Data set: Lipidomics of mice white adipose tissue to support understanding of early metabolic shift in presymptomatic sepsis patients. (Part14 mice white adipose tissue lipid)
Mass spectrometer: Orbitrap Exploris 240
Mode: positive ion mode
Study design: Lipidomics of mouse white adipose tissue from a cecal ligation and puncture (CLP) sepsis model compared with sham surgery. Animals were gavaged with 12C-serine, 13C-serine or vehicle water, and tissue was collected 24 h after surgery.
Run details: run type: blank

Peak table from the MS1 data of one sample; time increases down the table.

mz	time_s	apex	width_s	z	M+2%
331.916	33	6.3e4	4	-	-
652.412	34	1.3e5	3	-	-
278.893	34	7.4e4	8	-	-
500.839	34	6.7e4	5	-	-
411.094	34	6.4e4	5	-	-
542.886	34	5.7e4	3	-	-
696.438	34	5.6e4	5	1	-
446.259	34	5.2e4	5	-	-
424.897	35	2.3e5	3	-	-
564.359	35	2.2e5	3	-	-
362.927	35	2.0e5	3	-	-
498.901	35	1.9e5	2	-	-
371.241	35	1.9e5	5	-	-
257.101	35	1.9e5	3	-	-
608.386	35	1.7e5	3	-	-
305.157	35	1.7e5	3	-	-
325.173	35	1.6e5	2	-	-
235.119	35	1.5e5	3	-	-
412.210	35	1.5e5	3	-	-
560.872	35	1.4e5	3	-	-
492.884	35	1.4e5	3	-	-
300.202	35	1.3e5	4	-	-
356.909	35	1.1e5	5	-	-
696.847	35	1.1e5	3	-	-
371.227	35	1.0e5	3	-	-
485.113	35	9.7e4	3	-	-
275.110	35	9.2e4	4	-	-
267.131	35	9.2e4	3	-	-
301.141	35	7.2e4	8	-	-
335.125	35	6.5e4	3	-	-
554.854	35	6.0e4	4	-	-
309.131	35	5.8e4	3	-	-
317.138	35	2.2e5	2	-	-
214.073	35	1.8e5	2	-	-
319.199	35	1.7e5	3	-	-
267.077	35	1.5e5	3	-	-
628.859	35	1.1e5	3	-	-
231.084	35	9.0e4	3	-	-
272.944	35	8.4e4	4	-	-
1040.632	35	6.4e4	11	-	-
316.212	35	6.3e4	5	-	-
322.210	35	5.0e4	3	-	-
231.120	36	1.6e5	3	-	-
225.110	36	1.4e5	3	-	-
311.233	36	1.4e5	3	1	-
210.110	36	9.6e4	4	-	-
275.147	36	8.0e4	3	-	-
304.895	36	7.3e4	7	-	-
523.324	36	5.5e4	3	-	-
325.249	36	1.7e5	3	-	-
220.935	36	1.4e5	9	-	-
486.867	36	8.8e4	7	-	-
287.148	36	7.0e4	7	-	-
269.136	36	6.4e4	5	-	-
283.152	36	6.1e4	3	-	-
227.128	36	4.9e4	4	-	-
271.152	37	1.9e5	2	-	-
367.238	37	1.8e5	3	1	-
281.174	37	1.2e5	7	-	-
418.880	37	1.1e5	7	-	-
231.159	37	1.1e5	3	-	-
321.131	37	8.4e4	2	-	-
353.280	37	8.4e4	5	-	-
251.126	37	8.0e4	4	-	-
237.110	37	7.0e4	3	-	-
277.142	37	6.2e4	3	-	-
513.823	37	5.5e4	12	-	-
265.142	37	5.2e4	3	-	-
295.153	37	4.8e4	4	-	-
321.168	37	4.8e4	3	-	-
278.233	38	2.3e5	3	-	-
324.238	38	1.8e5	3	-	-
262.219	38	1.3e5	3	-	-
329.193	38	1.2e5	3	-	-
289.201	38	1.2e5	3	-	-
255.158	38	6.8e4	13	-	-
267.158	38	6.1e4	8	-	-
223.132	38	5.9e4	5	-	-
253.143	38	5.8e4	4	-	-
225.148	38	5.7e4	13	-	-
344.242	38	5.6e4	7	-	-
466.175	38	5.4e4	3	-	-
548.838	38	5.3e4	3	-	-
295.211	38	5.2e4	4	-	-
260.203	38	2.0e5	3	-	-
279.180	38	8.1e4	4	-	-
263.164	38	7.0e4	7	-	-
237.148	38	5.8e4	8	-	-
221.117	38	5.4e4	7	-	-
211.133	38	5.2e4	7	-	-
269.175	38	5.2e4	11	-	-
232.227	38	5.1e4	3	-	-
293.174	38	5.1e4	9	-	-
207.138	38	5.0e4	6	-	-
307.212	38	5.0e4	4	-	-
246.207	38	5.0e4	4	-	-
706.211	38	4.9e4	104	-	-
753.064	38	4.9e4	15	-	-
264.232	39	8.7e4	3	-	-
279.159	39	7.5e4	7	-	-
209.154	39	6.9e4	9	-	-
228.232	39	6.2e4	15	-	-
384.296	40	2.0e5	4	-	-
207.159	40	9.7e4	3	-	-
265.201	40	8.4e4	3	-	-
291.195	40	5.7e4	8	-	-
389.252	40	5.5e4	3	-	-
301.876	40	5.1e4	9	-	-
244.191	40	5.0e4	3	-	-
398.291	40	4.9e4	5	-	-
304.264	40	2.0e5	3	-	-
248.222	40	1.3e5	3	-	-
425.311	40	8.1e4	3	-	-
265.180	40	6.8e4	10	-	-
367.295	40	6.1e4	4	-	-
290.269	41	2.3e5	4	-	-
498.364	41	1.9e5	4	-	-
323.243	41	1.2e5	4	-	-
381.311	41	8.2e4	3	-	-
412.290	41	7.3e4	4	-	-
239.164	41	7.2e4	7	-	-
356.279	41	6.4e4	11	-	-
211.169	41	6.2e4	5	-	-
328.248	41	6.1e4	7	-	-
500.379	42	2.1e5	4	1	-
306.264	42	1.8e5	5	-	-
250.178	42	1.5e5	5	-	-
330.264	42	7.8e4	9	-	-
426.306	42	5.8e4	3	-	-
541.450	42	5.0e4	8	-	-
398.311	42	1.3e5	3	-	-
288.234	42	1.1e5	3	-	-
313.097	42	8.9e4	3	-	-
470.332	42	8.4e4	4	-	-
307.189	42	6.2e4	11	-	-
909.555	42	5.1e4	7	-	-
283.190	43	8.7e4	9	-	-
559.425	43	6.0e4	10	-	-
556.406	43	5.9e4	4	-	-
351.216	43	5.4e4	7	-	-
214.217	43	4.8e4	3	-	-
260.222	44	2.3e5	5	-	-
219.138	44	8.9e4	5	-	-
237.185	44	7.8e4	9	-	-
484.348	44	5.9e4	5	-	-
432.238	44	1.5e5	4	-	-
456.353	44	1.1e5	3	-	-
614.449	44	5.1e4	5	-	-
213.146	45	6.0e4	5	-	-
293.211	45	5.8e4	17	-	-
293.232	46	1.2e5	3	-	-
276.253	46	8.8e4	3	-	-
285.206	46	7.5e4	13	-	-
223.169	46	6.2e4	12	-	-
249.185	46	1.5e5	7	-	-
675.419	46	4.9e4	3	-	-
461.272	47	1.9e5	7	1	-
318.281	47	1.5e5	3	-	-
343.295	47	1.4e5	3	-	-
432.251	47	7.1e4	4	-	-
674.504	47	6.7e4	4	-	-
515.399	47	4.8e4	10	-	-
474.285	48	2.2e5	7	1	-
387.193	48	1.6e5	3	-	-
453.168	48	1.2e5	5	-	-
351.274	48	8.8e4	4	-	-
368.301	48	8.1e4	3	-	-
342.300	48	6.0e4	15	-	-
437.194	48	1.7e5	5	1	-
358.295	48	9.4e4	6	-	-
313.237	48	7.9e4	14	-	-
281.211	48	5.0e4	11	-	-
981.598	48	4.9e4	20	-	-
302.269	49	8.9e4	3	-	-
214.253	49	7.6e4	5	-	-
521.829	49	6.9e4	30	-	-
717.440	49	5.3e4	38	-	-
477.301	50	9.1e4	5	-	-
375.322	50	8.8e4	5	-	-
315.269	50	7.4e4	3	-	-
934.344	50	6.5e4	9	-	-
810.604	50	6.0e4	9	-	-
314.269	50	5.8e4	11	-	-
723.540	50	4.9e4	14	-	-
316.265	50	2.2e5	3	-	-
426.342	50	1.7e5	6	1	-
203.086	50	1.1e5	24	-	-
311.222	50	8.6e4	9	-	-
251.201	50	8.4e4	17	-	-
283.226	50	5.2e4	7	-	-
316.284	51	8.1e4	3	-	-
270.206	51	6.5e4	3	-	-
326.269	51	5.9e4	3	-	-
260.258	52	5.1e4	3	-	-
277.216	54	8.2e4	7	-	-
221.117	54	4.9e4	5	-	-
478.322	55	1.0e5	4	-	-
381.253	56	1.3e5	3	1	-
429.089	56	9.6e4	8	-	-
542.426	56	5.1e4	8	-	-
297.242	57	9.8e4	21	-	-
487.092	57	5.1e4	6	-	-
447.099	58	9.9e4	7	1	32
313.143	58	7.0e4	5	-	-
335.126	58	6.2e4	5	-	-
347.212	58	5.9e4	3	-	-
351.099	58	5.6e4	5	-	-
358.201	58	5.3e4	6	-	-
510.168	58	6.9e4	7	-	-
279.232	58	6.7e4	33	-	-
370.332	58	5.0e4	20	-	-
269.211	59	1.0e5	20	-	-
480.850	59	5.4e4	49	-	-
301.249	60	1.1e5	3	-	-
412.863	60	8.6e4	145	-	-
434.311	60	5.2e4	3	-	-
302.269	60	8.3e4	4	-	-
301.140	61	1.1e5	4	1	-
271.227	61	6.0e4	8	-	-
253.180	62	1.4e5	4	-	-
279.159	62	4.9e4	4	-	-
299.078	64	2.3e5	4	-	-
225.043	64	2.2e5	5	-	-
224.063	64	1.8e5	5	-	-
225.060	64	1.2e5	5	-	-
325.228	64	6.1e4	3	-	-
227.022	65	6.6e4	5	-	-
288.253	66	7.2e4	5	-	-
488.301	67	1.2e5	5	-	-
316.321	67	1.1e5	4	-	-
415.212	67	1.0e5	3	-	-
482.324	69	1.3e5	4	1	-
300.290	69	1.1e5	3	-	-
286.274	71	5.1e4	6	-	-
344.875	71	5.9e4	44	-	-
539.126	72	6.0e4	5	1	37
332.316	73	8.9e4	5	-	-
326.378	73	6.1e4	4	-	-
584.186	73	7.6e4	5	1	-
521.118	74	1.7e5	5	1	29
556.152	75	7.5e4	3	1	-
284.331	77	2.2e5	5	1	-
272.258	77	1.2e5	10	-	-
330.337	77	5.3e4	4	-	-
652.415	78	8.2e4	8	-	-
632.153	78	7.8e4	4	1	-
314.269	78	6.8e4	4	-	-
207.174	79	1.4e5	4	-	-
299.258	79	9.4e4	7	-	-
298.347	79	6.3e4	5	-	-
341.305	79	5.4e4	7	-	-
329.280	79	7.9e4	3	-	-
580.361	80	1.0e5	7	1	-
255.944	81	1.1e5	154	-	-
496.340	81	1.1e5	5	-	-
251.047	83	9.2e4	5	-	-
594.376	83	6.5e4	7	-	-
225.043	85	1.9e5	5	-	-
551.381	85	1.8e5	4	1	-
613.352	85	1.2e5	4	-	-
429.089	85	9.7e4	5	1	-
372.347	85	8.1e4	3	-	-
227.022	85	7.4e4	5	-	-
494.173	85	6.9e4	4	-	-
306.872	85	5.1e4	104	-	-
299.078	85	2.2e5	5	-	-
281.051	85	2.0e5	5	1	-
224.063	85	2.0e5	4	-	-
604.363	85	1.8e5	4	1	13
225.061	85	1.2e5	5	-	-
531.274	85	8.5e4	5	-	-
631.894	85	5.8e4	7	-	-
248.059	85	5.5e4	5	-	-
362.886	85	4.8e4	62	-	-
552.196	86	5.3e4	6	-	-
242.284	87	1.3e5	3	-	-
595.373	87	5.5e4	12	-	-
550.447	87	6.2e4	4	-	-
549.149	87	6.2e4	4	-	-
686.183	87	5.1e4	46	-	-
601.374	88	5.6e4	36	-	-
428.374	89	1.4e5	5	1	-
363.311	90	8.3e4	10	-	-
232.928	91	1.4e5	151	-	-
271.916	93	5.6e4	154	-	-
668.347	93	2.2e5	5	1	-
573.359	93	1.0e5	5	-	-
319.284	93	7.6e4	6	-	-
997.608	93	6.2e4	3	-	-
617.385	93	5.2e4	7	2	-
557.850	93	5.1e4	7	-	-
645.400	93	5.0e4	17	-	-
336.311	93	4.8e4	8	-	-
819.461	94	1.5e5	4	1	-
596.137	94	7.9e4	8	1	-
695.358	94	7.8e4	4	-	-
469.296	94	7.8e4	5	-	-
535.836	94	7.2e4	6	-	-
366.865	94	6.3e4	11	-	-
839.626	94	5.5e4	5	-	-
595.136	95	1.0e5	9	-	-
579.361	95	7.3e4	7	-	-
1073.310	96	5.0e4	7	1	-
300.916	96	4.9e4	8	-	-
286.274	97	5.5e4	4	-	-
761.356	98	5.4e4	10	-	-
613.148	98	5.1e4	3	1	-
220.183	100	9.5e4	7	-	-
205.159	100	5.2e4	8	-	-
219.174	101	2.1e5	10	-	-
631.172	103	4.8e4	7	-	-
650.439	103	8.7e4	7	1	-
407.255	106	6.0e4	4	-	-
498.356	107	6.8e4	5	-	-
706.172	110	7.7e4	4	1	52
357.311	113	1.3e5	4	-	-
524.372	114	6.3e4	5	-	-
575.105	120	2.2e5	4	1	31
298.347	120	2.0e5	5	1	-
521.137	120	1.3e5	5	1	-
559.132	120	1.3e5	4	1	32
315.093	120	5.8e4	3	-	-
400.378	121	1.0e5	4	-	-
375.096	121	5.9e4	4	-	-
653.908	121	5.2e4	7	-	-
623.169	123	5.1e4	8	-	-
415.237	129	5.9e4	4	-	-
459.416	133	7.2e4	5	-	-
228.196	133	6.5e4	8	-	-
710.431	134	1.2e5	4	1	-
431.384	134	5.4e4	4	-	-
705.195	141	7.3e4	3	-	-
706.189	142	6.5e4	5	1	-
710.394	143	1.2e5	5	1	-
682.364	143	6.2e4	4	-	-
654.332	143	1.7e5	5	1	-
459.416	146	6.4e4	4	-	-
431.384	147	5.0e4	5	-	-
469.081	155	6.6e4	4	-	-
447.099	156	6.0e4	4	-	-
429.089	157	5.8e4	7	-	-
520.363	157	9.4e4	5	1	-
576.426	157	7.8e4	5	-	-
219.174	157	6.7e4	7	-	-
780.191	159	6.3e4	5	1	54
688.161	174	6.7e4	9	-	-
355.070	175	1.9e5	7	1	21
649.124	175	1.4e5	5	1	43
225.061	175	8.7e4	6	-	-
298.877	175	7.3e4	160	-	-
373.098	175	2.2e5	7	1	-
593.158	175	2.1e5	5	1	38
613.166	175	1.9e5	5	1	-
224.063	175	9.5e4	6	-	-
248.900	176	4.9e4	108	-	-
732.223	179	6.9e4	8	-	-
733.224	179	5.5e4	5	-	-
443.268	189	9.1e4	4	-	-
487.447	189	5.2e4	4	-	-
869.148	192	7.3e4	44	-	-
305.303	192	5.4e4	50	-	-
760.222	192	5.1e4	107	-	-
571.429	193	7.8e4	40	-	-
898.169	193	7.0e4	45	-	-
637.971	193	5.7e4	70	-	-
730.532	193	4.8e4	38	-	-
549.918	194	5.9e4	37	-	-
723.542	194	7.6e4	42	-	-
551.345	194	6.7e4	23	2	-
429.089	194	5.2e4	4	-	-
746.562	194	5.0e4	91	-	-
953.582	194	4.9e4	34	-	-
391.284	195	8.7e4	7	-	-
413.267	195	8.0e4	7	-	-
753.064	195	6.5e4	21	-	-
571.931	195	5.2e4	29	-	-
464.374	196	9.2e4	14	1	54
779.213	197	1.3e5	3	-	-
780.208	197	1.1e5	3	-	-
724.044	197	7.2e4	17	-	-
666.001	197	5.1e4	32	-	-
840.127	198	6.7e4	42	2	-
497.424	198	5.3e4	79	-	-
505.390	198	5.6e4	87	-	-
790.589	198	5.6e4	54	-	-
781.584	199	8.0e4	38	-	-
406.121	199	5.2e4	55	-	-
636.479	200	6.3e4	19	-	-
658.511	201	1.2e5	39	-	-
1006.719	201	7.4e4	64	-	-
624.138	201	6.7e4	50	-	-
663.167	201	5.1e4	17	-	-
615.455	202	8.5e4	76	-	-
688.522	202	6.4e4	50	-	-
686.506	202	6.0e4	39	-	-
628.464	202	5.0e4	36	-	-
927.691	202	4.8e4	48	-	-
281.051	202	1.5e5	7	-	-
543.100	202	7.4e4	5	1	-
642.479	202	6.3e4	40	-	-
